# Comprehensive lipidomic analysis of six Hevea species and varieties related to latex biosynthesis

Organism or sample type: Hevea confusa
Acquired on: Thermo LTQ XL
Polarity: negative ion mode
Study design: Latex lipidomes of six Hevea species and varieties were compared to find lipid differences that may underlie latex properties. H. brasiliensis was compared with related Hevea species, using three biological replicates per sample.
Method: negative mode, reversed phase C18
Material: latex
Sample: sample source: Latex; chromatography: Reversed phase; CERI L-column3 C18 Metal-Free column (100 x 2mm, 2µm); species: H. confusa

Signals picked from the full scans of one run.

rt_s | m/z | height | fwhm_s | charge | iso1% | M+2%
415 | 544.1 | 2.6e3 | 17 | - | - | -
422 | 425.1 | 3.7e3 | 56 | - | - | -
426 | 643.1 | 1.5e3 | 6 | - | - | -
429 | 250.2 | 2.8e3 | 21 | - | - | -
436 | 425.1 | 4.7e3 | 55 | - | - | -
441 | 234.2 | 1.9e3 | 14 | - | - | -
446 | 501.1 | 1.6e4 | 267 | - | - | -
449 | 880.4 | 2.1e3 | 18 | - | - | -
451 | 485.3 | 3.6e3 | 25 | - | - | -
451 | 1262.7 | 3.0e3 | 14 | - | - | -
455 | 637.1 | 2.6e3 | 11 | - | - | -
457 | 250.2 | 2.2e3 | 17 | - | - | -
466 | 233.2 | 7.6e3 | 58 | - | - | -
466 | 544.0 | 2.3e3 | 20 | - | - | -
468 | 1122.3 | 3.1e3 | 242 | - | - | -
476 | 1190.6 | 1.7e3 | 13 | - | - | -
477 | 249.1 | 1.6e4 | 36 | - | - | -
483 | 502.1 | 6.1e3 | 28 | - | - | -
483 | 1262.7 | 2.6e3 | 9 | - | - | -
483 | 325.2 | 2.2e3 | 8 | - | - | -
491 | 485.3 | 4.0e3 | 30 | - | - | -
496 | 249.1 | 1.6e4 | 16 | 1 | 19 | -
496 | 543.1 | 7.3e3 | 169 | - | - | -
501 | 503.1 | 3.6e3 | 54 | - | - | -
503 | 1146.0 | 3.0e3 | 200 | - | - | -
503 | 249.1 | 1.4e4 | 8 | - | - | -
518 | 1262.7 | 2.6e3 | 15 | - | - | -
520 | 249.1 | 1.5e4 | 16 | - | - | -
520 | 594.2 | 5.8e3 | 182 | - | - | -
520 | 485.3 | 5.8e3 | 31 | - | - | -
520 | 517.1 | 4.0e3 | 97 | - | - | -
526 | 573.4 | 2.6e4 | 14 | 1 | 31 | -
526 | 233.2 | 6.9e3 | 74 | - | - | -
538 | 249.1 | 1.6e4 | 41 | - | - | -
540 | 325.2 | 2.9e3 | 34 | - | - | -
541 | 503.1 | 5.4e3 | 81 | - | - | -
542 | 593.2 | 1.5e4 | 154 | - | - | -
542 | 485.3 | 6.9e3 | 19 | - | - | -
542 | 880.4 | 2.0e3 | 20 | - | - | -
553 | 573.4 | 2.1e5 | 14 | 1 | 27 | 4
553 | 513.4 | 2.5e4 | 14 | - | - | -
553 | 641.4 | 2.2e4 | 14 | - | - | -
553 | 590.4 | 1.5e4 | 14 | - | - | -
553 | 625.4 | 1.2e4 | 17 | - | - | -
553 | 572.4 | 1.1e4 | 18 | - | - | -
553 | 563.4 | 1.1e4 | 18 | - | - | -
560 | 1262.7 | 2.5e3 | 26 | - | - | -
563 | 486.3 | 3.5e3 | 70 | - | - | -
564 | 339.2 | 2.0e3 | 19 | - | - | -
572 | 485.3 | 1.1e4 | 30 | - | - | -
572 | 637.1 | 9.6e3 | 57 | 1 | 56 | -
576 | 325.2 | 2.2e3 | 15 | - | - | -
587 | 485.3 | 1.0e4 | 25 | - | - | -
590 | 637.1 | 1.0e4 | 66 | - | - | -
593 | 250.3 | 2.1e3 | 19 | - | - | -
595 | 757.2 | 3.0e3 | 45 | - | - | -
603 | 485.3 | 8.0e3 | 12 | - | - | -
609 | 659.1 | 2.1e3 | 9 | - | - | -
612 | 544.1 | 2.0e3 | 21 | - | - | -
613 | 1262.7 | 2.0e3 | 9 | - | - | -
614 | 880.4 | 2.0e3 | 12 | - | - | -
616 | 473.3 | 4.2e3 | 7 | - | - | -
617 | 485.3 | 8.0e3 | 13 | - | - | -
620 | 577.2 | 3.0e3 | 14 | - | - | -
634 | 485.3 | 6.7e3 | 13 | - | - | -
634 | 233.2 | 6.0e3 | 21 | - | - | -
636 | 425.1 | 4.0e3 | 135 | - | - | -
636 | 757.2 | 3.5e3 | 73 | - | - | -
637 | 543.1 | 6.2e3 | 30 | - | - | -
637 | 250.1 | 2.1e3 | 7 | - | - | -
638 | 517.1 | 2.9e3 | 63 | - | - | -
641 | 485.3 | 4.7e3 | 7 | - | - | -
649 | 637.1 | 8.1e3 | 74 | - | - | -
652 | 249.1 | 1.5e4 | 118 | - | - | -
652 | 621.2 | 2.1e3 | 14 | - | - | -
655 | 577.2 | 3.5e3 | 72 | - | - | -
655 | 503.1 | 3.0e3 | 9 | - | - | -
657 | 593.2 | 1.1e4 | 16 | - | - | -
657 | 250.2 | 2.9e3 | 29 | - | - | -
659 | 485.3 | 4.9e3 | 10 | - | - | -
663 | 642.1 | 3.2e3 | 15 | - | - | -
666 | 729.2 | 3.8e3 | 66 | - | - | -
668 | 655.4 | 2.1e3 | 8 | - | - | -
669 | 1129.3 | 6.9e3 | 34 | - | - | -
671 | 501.1 | 1.2e4 | 32 | - | - | -
671 | 593.2 | 1.0e4 | 60 | - | - | -
671 | 503.1 | 2.9e3 | 10 | - | - | -
673 | 232.3 | 1.3e3 | 10 | - | - | -
675 | 233.2 | 6.9e3 | 38 | - | - | -
678 | 517.1 | 2.1e3 | 18 | - | - | -
682 | 485.3 | 5.7e3 | 46 | - | - | -
684 | 642.1 | 3.0e3 | 12 | - | - | -
684 | 250.2 | 2.7e3 | 17 | - | - | -
688 | 250.2 | 2.5e3 | 24 | - | - | -
691 | 685.2 | 2.1e3 | 11 | - | - | -
693 | 249.1 | 1.5e4 | 36 | - | - | -
696 | 501.1 | 1.1e4 | 36 | - | - | -
699 | 233.2 | 7.3e3 | 15 | - | - | -
709 | 233.2 | 8.1e3 | 16 | - | - | -
709 | 1262.7 | 2.1e3 | 35 | - | - | -
711 | 250.1 | 2.1e3 | 6 | - | - | -
713 | 543.1 | 7.9e3 | 62 | - | - | -
713 | 1106.1 | 2.8e3 | 74 | - | - | -
715 | 477.3 | 2.4e3 | 22 | - | - | -
715 | 713.2 | 1.8e4 | 33 | - | - | -
715 | 642.1 | 3.5e3 | 73 | - | - | -
715 | 757.2 | 2.7e3 | 18 | - | - | -
716 | 729.2 | 4.2e3 | 88 | - | - | -
716 | 1044.9 | 3.4e3 | 11 | - | - | -
716 | 1122.3 | 3.2e3 | 130 | - | - | -
716 | 715.2 | 2.5e3 | 21 | - | - | -
719 | 503.1 | 2.4e3 | 11 | - | - | -
722 | 250.1 | 1.9e3 | 12 | - | - | -
728 | 714.2 | 8.1e3 | 45 | - | - | -
729 | 216.1 | 1.3e3 | 12 | - | - | -
731 | 770.5 | 4.9e3 | 10 | - | - | -
744 | 713.2 | 2.1e4 | 33 | - | - | -
744 | 730.4 | 5.2e3 | 18 | - | - | -
744 | 485.3 | 3.6e3 | 32 | - | - | -
746 | 461.4 | 3.3e3 | 12 | - | - | -
746 | 789.2 | 3.0e3 | 43 | - | - | -
748 | 638.2 | 2.4e3 | 17 | - | - | -
749 | 1262.7 | 1.8e3 | 14 | - | - | -
750 | 249.1 | 1.5e4 | 8 | - | - | -
750 | 501.1 | 1.1e4 | 87 | - | - | -
751 | 715.2 | 2.8e3 | 38 | - | - | -
753 | 503.1 | 2.4e3 | 26 | - | - | -
755 | 211.0 | 1.6e3 | 8 | - | - | -
762 | 249.1 | 1.6e4 | 116 | - | - | -
764 | 233.2 | 6.6e3 | 64 | - | - | -
765 | 641.1 | 9.8e3 | 76 | - | - | -
766 | 485.3 | 5.6e3 | 26 | - | - | -
767 | 1144.9 | 3.4e3 | 16 | - | - | -
769 | 250.2 | 3.5e3 | 13 | - | - | -
769 | 638.2 | 2.7e3 | 5 | - | - | -
769 | 729.2 | 2.5e3 | 22 | - | - | -
771 | 642.1 | 3.5e3 | 5 | - | - | -
780 | 1146.0 | 2.7e3 | 211 | - | - | -
783 | 485.3 | 4.8e3 | 29 | - | - | -
783 | 594.2 | 4.6e3 | 31 | - | - | -
783 | 250.2 | 2.0e3 | 6 | - | - | -
787 | 880.4 | 2.0e3 | 28 | - | - | -
787 | 487.3 | 2.7e3 | 6 | - | - | -
788 | 1262.7 | 1.9e3 | 16 | - | - | -
789 | 1129.3 | 7.3e3 | 256 | - | - | -
789 | 425.1 | 4.4e3 | 42 | - | - | -
790 | 655.5 | 2.1e3 | 10 | - | - | -
792 | 669.4 | 8.6e3 | 10 | 1 | 38 | -
797 | 517.2 | 2.6e3 | 17 | - | - | -
799 | 715.2 | 4.1e3 | 39 | - | - | -
804 | 1106.1 | 3.3e3 | 69 | - | - | -
805 | 543.1 | 6.6e3 | 25 | - | - | -
805 | 305.1 | 1.7e3 | 14 | - | - | -
807 | 714.2 | 1.3e4 | 87 | - | - | -
809 | 1122.3 | 2.6e3 | 21 | - | - | -
811 | 637.1 | 5.1e3 | 101 | - | - | -
811 | 790.2 | 2.7e3 | 14 | - | - | -
815 | 641.1 | 9.1e3 | 235 | - | - | -
816 | 233.2 | 7.1e3 | 65 | - | - | -
818 | 485.3 | 4.3e3 | 28 | - | - | -
818 | 461.4 | 4.0e3 | 33 | - | - | -
821 | 713.2 | 2.5e4 | 105 | 1 | 55 | -
829 | 485.3 | 3.5e3 | 15 | - | - | -
829 | 653.5 | 3.0e3 | 21 | - | - | -
832 | 593.2 | 1.1e4 | 146 | - | - | -
834 | 543.1 | 6.5e3 | 82 | - | - | -
836 | 425.1 | 4.7e3 | 17 | - | - | -
836 | 642.1 | 3.2e3 | 64 | - | - | -
836 | 790.2 | 3.1e3 | 35 | - | - | -
836 | 1163.1 | 2.2e3 | 17 | - | - | -
839 | 485.3 | 4.1e3 | 19 | - | - | -
840 | 443.2 | 7.9e3 | 12 | 1 | 25 | -
842 | 1122.3 | 2.6e3 | 50 | - | - | -
844 | 789.2 | 4.9e3 | 79 | - | - | -
844 | 715.2 | 3.6e3 | 57 | - | - | -
844 | 1262.7 | 3.1e3 | 21 | - | - | -
847 | 501.1 | 1.2e4 | 85 | - | - | -
849 | 685.2 | 3.9e3 | 167 | - | - | -
852 | 477.2 | 3.6e3 | 136 | - | - | -
855 | 502.1 | 4.7e3 | 57 | - | - | -
856 | 735.2 | 2.2e3 | 10 | - | - | -
857 | 295.1 | 1.7e3 | 11 | - | - | -
858 | 805.2 | 3.3e3 | 19 | - | - | -
859 | 638.2 | 2.1e3 | 10 | - | - | -
866 | 697.5 | 3.8e3 | 14 | - | - | -
866 | 1262.7 | 2.3e3 | 19 | - | - | -
868 | 662.5 | 1.1e4 | 12 | 1 | 37 | -
871 | 679.5 | 2.6e3 | 10 | - | - | -
872 | 485.3 | 4.4e3 | 16 | - | - | -
876 | 1106.1 | 3.2e3 | 49 | - | - | -
878 | 713.2 | 2.5e4 | 92 | - | - | -
880 | 485.3 | 5.0e3 | 52 | - | - | -
882 | 517.1 | 2.9e3 | 54 | - | - | -
889 | 961.6 | 1.6e4 | 12 | 1 | 60 | -
889 | 915.6 | 1.2e4 | 12 | 1 | 53 | -
889 | 978.6 | 7.3e3 | 12 | 1 | 53 | -
889 | 951.6 | 5.7e3 | 12 | 1 | 70 | -
889 | 594.2 | 4.3e3 | 112 | - | - | -
889 | 735.2 | 2.7e3 | 22 | - | - | -
893 | 249.1 | 1.5e4 | 35 | - | - | -
